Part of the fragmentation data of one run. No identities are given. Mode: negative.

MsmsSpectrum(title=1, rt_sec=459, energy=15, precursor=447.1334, peak_list=[
    (74.0249,23),
    (152.9526,8),
    (167.8636,9),
    (181.1232,11),
    (189.1273,17),
    (206.1631,14),
    (213.0702,15),
    (251.1469,11),
    (255.1679,11),
    (265.0254,13),
    (268.3017,15),
    (297.2203,8),
    (321.0907,9),
    (343.2563,7),
    (347.8521,12),
    (351.1667,18),
    (392.3924,9),
    (404.0106,12),
    (417.8018,14),
    (431.0979,18),
    (439.2765,15),
    (447.1324,100)
])

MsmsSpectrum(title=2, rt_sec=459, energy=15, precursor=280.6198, peak_list=[
    (85.0488,30),
    (96.9588,100),
    (147.9107,54),
    (149.0007,56),
    (190.8283,48),
    (196.0075,28),
    (211.0412,30)
])

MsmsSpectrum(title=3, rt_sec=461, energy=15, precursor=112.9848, peak_list=[
    (99.9277,100)
])

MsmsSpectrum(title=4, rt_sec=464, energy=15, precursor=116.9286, peak_list=[
    (84.0025,67),
    (99.9248,100),
    (100.9246,25),
    (101.9258,73),
    (116.9284,42)
])

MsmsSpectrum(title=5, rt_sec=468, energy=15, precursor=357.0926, peak_list=[
    (86.9763,59),
    (113.0239,53),
    (135.0143,50),
    (210.0765,100),
    (229.1612,70),
    (232.8692,73),
    (293.2051,77),
    (341.0105,50)
])

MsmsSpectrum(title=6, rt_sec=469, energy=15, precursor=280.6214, peak_list=[
    (96.9605,3),
    (149.0248,3),
    (175.0635,4),
    (180.8589,2),
    (209.0273,2),
    (211.0424,3),
    (230.7535,2),
    (247.8143,3),
    (251.0479,13),
    (252.0455,3),
    (252.0589,5),
    (253.0641,6),
    (267.0790,100),
    (268.0843,17),
    (268.0933,3)
])

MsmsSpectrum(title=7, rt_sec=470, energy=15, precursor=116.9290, peak_list=[
    (51.3915,7),
    (85.7745,7),
    (99.9267,100),
    (100.9281,6),
    (116.9274,5)
])

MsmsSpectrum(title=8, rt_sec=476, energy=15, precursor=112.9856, peak_list=[
    (65.6965,23),
    (97.9309,24),
    (99.9257,100)
])

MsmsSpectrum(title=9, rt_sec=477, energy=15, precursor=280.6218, peak_list=[
    (79.9556,37),
    (80.9640,37),
    (96.9606,40),
    (98.9553,32),
    (117.0576,31),
    (148.9183,100),
    (225.0253,32),
    (237.0898,56),
    (252.0541,24),
    (267.0815,31),
    (268.0797,58)
])

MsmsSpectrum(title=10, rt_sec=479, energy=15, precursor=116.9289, peak_list=[
    (99.9240,100),
    (99.9274,92),
    (100.1136,28),
    (116.9287,93)
])

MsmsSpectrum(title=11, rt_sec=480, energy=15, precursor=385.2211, peak_list=[
    (96.9905,85),
    (99.9260,45),
    (112.0397,52),
    (120.0232,55),
    (135.9140,58),
    (148.0153,79),
    (183.0161,88),
    (206.8493,63),
    (207.8597,55),
    (228.9042,58),
    (243.8815,52),
    (245.0489,100),
    (294.8004,82),
    (301.0740,45),
    (326.1905,67)
])

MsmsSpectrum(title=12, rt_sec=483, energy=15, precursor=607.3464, peak_list=[
    (80.9143,3),
    (154.1089,3),
    (179.2023,3),
    (238.8409,3),
    (253.2864,4),
    (284.7508,3),
    (289.1468,3),
    (295.7084,4),
    (348.2090,6),
    (386.9340,3),
    (394.7438,4),
    (396.6816,3),
    (399.4746,4),
    (446.2459,7),
    (457.9324,4),
    (460.8231,4),
    (473.3177,4),
    (504.7953,5),
    (568.5334,4),
    (573.8061,5),
    (582.9449,4),
    (607.3486,100)
])

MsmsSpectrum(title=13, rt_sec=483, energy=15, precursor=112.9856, peak_list=[
    (51.7056,43),
    (99.9243,100)
])

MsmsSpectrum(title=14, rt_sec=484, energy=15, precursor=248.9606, peak_list=[
    (100.9322,100),
    (101.0433,78),
    (120.4407,65),
    (183.8690,91)
])

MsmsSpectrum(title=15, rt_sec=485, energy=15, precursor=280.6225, peak_list=[
    (96.9595,60),
    (143.8974,29),
    (145.9128,100),
    (152.0375,19),
    (159.8885,29),
    (169.1266,46),
    (188.9837,31),
    (192.0277,24),
    (218.8331,24),
    (221.1893,53),
    (225.7747,21),
    (240.0823,36),
    (267.0755,51)
])

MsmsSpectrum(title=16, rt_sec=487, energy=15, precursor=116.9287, peak_list=[
    (99.9251,100),
    (100.9269,21),
    (101.9202,9),
    (116.9306,71)
])

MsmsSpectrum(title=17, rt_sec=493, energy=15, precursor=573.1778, peak_list=[
    (99.9254,23),
    (237.0377,58),
    (242.9818,25),
    (251.8332,29),
    (268.9645,26),
    (297.2438,21),
    (310.8068,42),
    (316.8109,31),
    (321.0467,23),
    (353.7227,19),
    (358.8395,19),
    (392.7545,22),
    (400.8441,36),
    (446.7681,21),
    (479.8750,27),
    (483.6829,18),
    (492.6723,22),
    (493.7668,34),
    (510.2238,36),
    (510.7101,23),
    (573.1785,100)
])

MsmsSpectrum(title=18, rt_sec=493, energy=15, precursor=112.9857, peak_list=[
    (71.4561,7),
    (96.3587,10),
    (97.9332,12),
    (99.9264,100)
])

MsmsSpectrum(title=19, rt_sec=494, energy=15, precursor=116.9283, peak_list=[
    (71.9346,14),
    (89.8623,33),
    (92.0033,31),
    (99.9253,100),
    (101.9249,15),
    (108.0930,37),
    (116.9260,56),
    (116.9306,21)
])

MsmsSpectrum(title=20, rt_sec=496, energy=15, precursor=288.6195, peak_list=[
    (90.9036,63),
    (96.9615,80),
    (218.0370,53),
    (225.8680,100)
])

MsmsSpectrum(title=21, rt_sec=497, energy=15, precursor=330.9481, peak_list=[
    (101.9342,100),
    (116.9285,65),
    (119.0228,59),
    (156.8879,35),
    (159.0737,54),
    (174.8654,46),
    (180.2257,63),
    (196.9406,54),
    (205.8658,57),
    (222.1242,52),
    (266.1511,63)
])

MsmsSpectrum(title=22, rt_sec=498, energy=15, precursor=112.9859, peak_list=[
    (99.9272,100)
])

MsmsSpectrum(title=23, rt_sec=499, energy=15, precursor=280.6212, peak_list=[
    (99.9263,83),
    (106.0944,83),
    (161.9064,83),
    (266.7935,100),
    (270.0958,83)
])

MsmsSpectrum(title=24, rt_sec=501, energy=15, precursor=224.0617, peak_list=[
    (222.1359,100)
])

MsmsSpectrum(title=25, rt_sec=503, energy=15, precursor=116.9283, peak_list=[
    (99.1393,16),
    (99.9253,100),
    (116.9275,48)
])

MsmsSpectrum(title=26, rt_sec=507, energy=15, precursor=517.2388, peak_list=[
    (77.0816,32),
    (136.9102,46),
    (142.9407,26),
    (149.9078,28),
    (155.0702,33),
    (191.9151,32),
    (248.8428,63),
    (271.8660,42),
    (276.0815,35),
    (296.0145,49),
    (325.1827,35),
    (355.3562,28),
    (380.1064,28),
    (386.8833,32),
    (417.1107,46),
    (449.2466,44),
    (449.2570,100),
    (449.6718,33),
    (450.2561,80),
    (450.2657,50),
    (473.1449,51),
    (473.2480,25)
])

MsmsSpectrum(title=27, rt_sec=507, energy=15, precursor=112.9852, peak_list=[
    (97.9303,18),
    (99.9260,100)
])

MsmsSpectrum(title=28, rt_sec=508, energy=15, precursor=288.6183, peak_list=[
    (96.9604,100),
    (161.0256,62)
])

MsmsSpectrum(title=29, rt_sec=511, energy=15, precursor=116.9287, peak_list=[
    (64.9477,24),
    (81.9281,15),
    (99.9262,100),
    (116.9286,53)
])

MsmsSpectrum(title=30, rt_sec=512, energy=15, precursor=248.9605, peak_list=[
    (159.8938,96),
    (172.9577,88),
    (223.0482,100)
])

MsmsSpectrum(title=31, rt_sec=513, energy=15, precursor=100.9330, peak_list=[
    (88.9508,100)
])

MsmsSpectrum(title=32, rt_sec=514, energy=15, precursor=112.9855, peak_list=[
    (56.0611,18),
    (57.9196,62),
    (77.9585,38),
    (99.9256,100),
    (99.9297,18)
])

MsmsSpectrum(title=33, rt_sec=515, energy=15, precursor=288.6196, peak_list=[
    (50.9226,39),
    (118.9213,25),
    (125.0125,32),
    (146.9214,55),
    (156.8693,100),
    (159.8949,25),
    (166.0642,45),
    (206.0481,33)
])

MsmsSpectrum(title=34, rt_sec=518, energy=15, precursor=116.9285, peak_list=[
    (52.0017,25),
    (53.9488,18),
    (99.0055,25),
    (99.9254,100),
    (100.9276,24),
    (116.9294,57)
])

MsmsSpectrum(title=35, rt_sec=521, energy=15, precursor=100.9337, peak_list=[
    (76.8108,100)
])

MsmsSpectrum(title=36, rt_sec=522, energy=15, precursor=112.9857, peak_list=[
    (51.0554,42),
    (54.0102,18),
    (67.0092,34),
    (80.0786,48),
    (99.8821,16),
    (99.9280,100)
])

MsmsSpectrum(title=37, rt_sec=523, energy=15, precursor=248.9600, peak_list=[
    (97.0067,93),
    (116.9285,93),
    (148.8992,100),
    (184.0212,93)
])

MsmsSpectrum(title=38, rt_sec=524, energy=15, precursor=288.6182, peak_list=[
    (124.9611,49),
    (127.9567,57),
    (129.0916,43),
    (148.0193,41),
    (156.8657,46),
    (192.8711,46),
    (205.0172,41),
    (226.9480,100)
])

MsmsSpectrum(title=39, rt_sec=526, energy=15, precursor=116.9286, peak_list=[
    (52.0239,8),
    (99.9257,100),
    (100.9268,11),
    (102.8534,8),
    (105.9111,8),
    (116.9276,22)
])

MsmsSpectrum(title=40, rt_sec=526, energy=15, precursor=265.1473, peak_list=[
    (79.9586,23),
    (96.9581,35),
    (96.9625,30),
    (145.1543,15),
    (154.8929,19),
    (221.1517,22),
    (265.1464,100)
])

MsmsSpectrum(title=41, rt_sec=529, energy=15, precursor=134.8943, peak_list=[
    (52.6212,28),
    (59.4969,36),
    (99.9240,79),
    (134.8968,100)
])

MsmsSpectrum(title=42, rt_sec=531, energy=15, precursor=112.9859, peak_list=[
    (70.9740,18),
    (79.1016,37),
    (83.8877,37),
    (97.9324,17),
    (99.9270,100),
    (103.9987,14),
    (111.0315,20)
])

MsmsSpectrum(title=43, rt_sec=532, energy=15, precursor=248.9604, peak_list=[
    (99.9255,78),
    (147.8901,67),
    (154.0864,100),
    (237.0946,37)
])

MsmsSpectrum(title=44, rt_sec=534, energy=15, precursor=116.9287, peak_list=[
    (64.0493,31),
    (84.9619,24),
    (99.9260,100),
    (100.1004,12),
    (100.9259,10),
    (101.8685,16),
    (107.9504,14),
    (116.9275,59)
])

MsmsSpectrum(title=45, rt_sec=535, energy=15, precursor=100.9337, peak_list=[
    (83.9309,100)
])

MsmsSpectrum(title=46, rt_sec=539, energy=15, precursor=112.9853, peak_list=[
    (86.2137,24),
    (99.9256,100),
    (100.1307,43),
    (105.8563,23)
])

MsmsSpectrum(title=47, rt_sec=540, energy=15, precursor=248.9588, peak_list=[
    (100.9329,6),
    (143.0868,5),
    (148.0499,5),
    (148.0534,13),
    (163.9810,4),
    (189.0902,7),
    (204.1127,6),
    (205.1248,9),
    (218.0773,9),
    (220.1475,20),
    (221.1006,4),
    (234.1116,100),
    (234.1738,4),
    (234.9269,7),
    (235.1196,34),
    (235.2981,5),
    (236.1254,3)
])

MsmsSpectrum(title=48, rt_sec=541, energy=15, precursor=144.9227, peak_list=[
    (100.9317,100)
])

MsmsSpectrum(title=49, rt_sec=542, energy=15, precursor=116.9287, peak_list=[
    (56.9100,7),
    (66.8874,8),
    (67.0699,9),
    (83.1195,11),
    (99.9253,100),
    (100.9242,9),
    (116.9273,32)
])

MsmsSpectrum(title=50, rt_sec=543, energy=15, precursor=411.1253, peak_list=[
    (61.9628,38),
    (102.9348,48),
    (104.9296,18),
    (132.9044,24),
    (147.9965,15),
    (148.9177,30),
    (192.9601,28),
    (212.9964,17),
    (291.2683,27),
    (300.8052,20),
    (309.1823,100),
    (327.2537,38),
    (343.2146,18),
    (344.7666,16),
    (352.7417,23),
    (361.0475,17),
    (365.1241,46),
    (365.2053,19),
    (368.2613,17),
    (393.1158,89),
    (394.3218,26),
    (411.1270,30)
])

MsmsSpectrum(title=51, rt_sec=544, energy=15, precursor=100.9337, peak_list=[
    (99.9253,100)
])

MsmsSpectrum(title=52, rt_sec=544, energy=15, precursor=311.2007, peak_list=[
    (101.9334,10),
    (116.9306,12),
    (124.0521,17),
    (149.0929,21),
    (149.1001,11),
    (150.1012,10),
    (168.9597,10),
    (182.1125,11),
    (183.0127,100),
    (183.9951,16),
    (184.0167,24),
    (189.8506,14),
    (197.0262,41),
    (246.1094,12),
    (248.2081,12),
    (264.2403,14),
    (311.1967,12),
    (311.2047,21)
])

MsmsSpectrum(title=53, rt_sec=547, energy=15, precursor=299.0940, peak_list=[
    (85.9462,44),
    (96.9379,38),
    (115.9187,92),
    (121.9294,56),
    (122.0370,92),
    (138.9103,49),
    (184.0146,87),
    (185.0096,69),
    (256.7929,56),
    (267.0072,36),
    (277.7713,41),
    (281.2454,100)
])

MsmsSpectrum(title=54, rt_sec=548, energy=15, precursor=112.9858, peak_list=[
    (97.9312,40),
    (99.9251,100)
])

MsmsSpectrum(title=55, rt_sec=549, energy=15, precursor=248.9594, peak_list=[
    (117.0606,13),
    (141.0915,12),
    (205.1602,100),
    (205.1743,48),
    (225.9414,11),
    (235.0157,15)
])

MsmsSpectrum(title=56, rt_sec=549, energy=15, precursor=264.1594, peak_list=[
    (96.9600,69),
    (109.0398,37),
    (164.0332,88),
    (165.0371,35),
    (173.0607,96),
    (196.0116,45),
    (215.0976,57),
    (216.8298,29),
    (248.8273,39),
    (264.1606,100)
])

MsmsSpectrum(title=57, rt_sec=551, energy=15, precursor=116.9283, peak_list=[
    (99.9242,24),
    (100.0183,43),
    (100.9270,69),
    (101.9224,15),
    (102.9282,17),
    (116.9296,100)
])

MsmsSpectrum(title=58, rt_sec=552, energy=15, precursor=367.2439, peak_list=[
    (113.9418,45),
    (168.9576,52),
    (189.0743,84),
    (229.1459,52),
    (247.8168,71),
    (295.2254,61),
    (297.1513,100),
    (299.2532,48),
    (303.1967,90),
    (340.3452,71)
])

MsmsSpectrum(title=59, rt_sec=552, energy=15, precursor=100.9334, peak_list=[
    (99.9251,100),
    (100.9243,26),
    (100.9312,22),
    (100.9344,82)
])

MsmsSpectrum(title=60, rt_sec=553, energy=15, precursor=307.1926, peak_list=[
    (79.9560,13),
    (96.9612,60),
    (99.9267,42),
    (104.9100,45),
    (115.9202,13),
    (119.0510,27),
    (170.0605,19),
    (179.0659,47),
    (183.0107,99),
    (195.0138,46),
    (199.1686,36),
    (207.1736,13),
    (223.0408,19),
    (224.0479,22),
    (238.8325,35),
    (239.8347,30),
    (274.8689,13),
    (307.1950,100)
])

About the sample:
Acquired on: Waters SYNAPT G2-S
